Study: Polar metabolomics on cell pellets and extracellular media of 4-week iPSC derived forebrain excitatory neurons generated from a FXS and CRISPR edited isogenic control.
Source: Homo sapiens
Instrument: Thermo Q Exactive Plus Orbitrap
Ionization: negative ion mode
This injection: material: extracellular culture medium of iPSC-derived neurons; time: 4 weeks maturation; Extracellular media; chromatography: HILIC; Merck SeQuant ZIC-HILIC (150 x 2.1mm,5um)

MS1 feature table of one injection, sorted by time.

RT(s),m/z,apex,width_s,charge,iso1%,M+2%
205,176.038,5.8e4,15,-,-,-
206,139.075,6.7e4,12,-,-,-
208,170.081,5.3e4,29,-,-,-
209,199.098,5.2e4,65,-,-,-
211,227.104,6.8e4,8,-,-,-
211,106.036,6.4e4,10,-,-,-
211,144.019,6.3e4,17,-,-,-
211,106.043,5.6e4,10,-,-,-
212,123.030,6.5e4,28,-,-,-
212,207.088,6.2e4,25,-,-,-
212,170.046,6.1e4,19,-,-,-
212,187.081,5.7e4,23,-,-,-
212,160.070,5.4e4,35,-,-,-
214,106.048,8.7e4,52,-,-,-
214,99.008,6.9e4,23,-,-,-
214,151.039,6.2e4,39,-,-,-
214,312.012,6.1e4,81,-,-,-
214,278.116,5.3e4,15,-,-,-
215,219.088,5.7e4,32,-,-,-
220,185.111,9.0e4,132,-,-,-
220,118.050,5.3e4,81,-,-,-
221,133.991,6.8e4,16,-,-,-
221,206.163,5.2e4,74,-,-,-
222,99.044,5.8e4,45,-,-,-
222,84.019,5.2e4,25,-,-,-
224,263.077,1.0e5,18,-,-,-
224,138.055,9.5e4,19,-,-,-
224,345.126,7.6e4,8,1,13,-
227,166.050,1.5e5,19,-,-,-
227,227.067,9.1e4,14,-,-,-
227,136.039,5.4e4,94,-,-,-
228,155.070,5.3e4,17,-,-,-
230,144.066,2.2e5,17,-,-,-
231,141.091,5.8e4,84,-,-,-
233,224.104,2.8e5,15,-,-,-
236,136.990,1.2e5,15,-,-,-
236,204.066,1.0e5,15,-,-,-
236,185.118,7.6e4,97,-,-,-
236,100.998,5.4e4,9,-,-,-
237,106.036,5.5e4,10,-,-,-
238,227.108,1.1e5,14,-,-,-
243,297.244,8.6e4,146,-,-,-
243,220.147,5.9e4,7,-,-,-
243,163.039,5.7e4,7,-,-,-
247,227.107,1.0e5,12,-,-,-
247,135.050,5.6e4,15,-,-,-
249,298.914,6.4e4,82,-,-,-
250,103.039,2.9e5,16,-,-,-
253,117.074,7.8e4,151,-,-,-
253,227.107,6.6e4,9,-,-,-
254,220.936,5.2e4,39,-,-,-
256,162.959,2.3e5,84,-,-,-
256,122.966,9.5e4,86,-,-,-
256,188.939,6.7e4,60,-,-,-
256,244.906,5.9e4,81,-,-,-
256,320.896,5.4e4,80,-,-,-
257,110.975,2.6e5,13,-,-,-
257,228.932,1.3e5,80,-,-,-
257,82.945,7.4e4,25,-,-,-
260,117.019,2.3e5,4,-,-,-
260,258.921,1.1e5,56,-,-,-
260,206.046,1.1e5,89,-,-,-
260,139.006,5.3e4,15,-,-,-
262,198.088,1.1e5,13,-,-,-
262,194.939,5.5e4,36,-,-,-
263,303.111,5.9e4,9,-,-,-
263,243.100,1.6e5,17,-,-,-
263,250.085,5.4e4,10,-,-,-
265,114.019,4.0e5,86,-,-,-
265,133.040,3.8e5,69,-,-,-
265,158.046,3.4e5,29,-,-,-
265,190.073,3.2e5,69,-,-,-
265,94.003,3.0e5,13,-,-,-
265,212.094,2.7e5,71,-,-,-
265,117.020,2.6e5,6,-,-,-
265,165.077,2.4e5,42,-,-,-
265,191.057,2.4e5,69,-,-,-
265,162.078,2.2e5,69,-,-,-
265,193.072,2.1e5,69,-,-,-
265,98.035,2.0e5,39,-,-,-
265,159.030,2.0e5,32,-,-,-
265,239.105,1.7e5,66,1,6,-
265,205.073,1.6e5,20,-,-,-
265,182.047,1.6e5,15,-,-,-
265,115.029,1.6e5,27,-,-,-
265,185.046,1.6e5,9,-,-,-
265,115.014,1.6e5,23,-,-,-
265,135.019,1.5e5,35,-,-,-
265,97.003,1.4e5,12,-,-,-
265,162.030,1.4e5,84,-,-,-
265,79.029,1.4e5,29,-,-,-
265,177.041,1.4e5,32,-,-,-
265,153.030,1.2e5,78,-,-,-
265,137.071,1.2e5,71,-,-,-
265,125.071,1.2e5,55,-,-,-
265,170.046,1.1e5,30,-,-,-
265,249.055,1.1e5,12,1,6,-
265,106.036,1.1e5,15,-,-,-
265,217.073,1.1e5,32,-,-,-
265,119.035,1.1e5,17,-,-,-
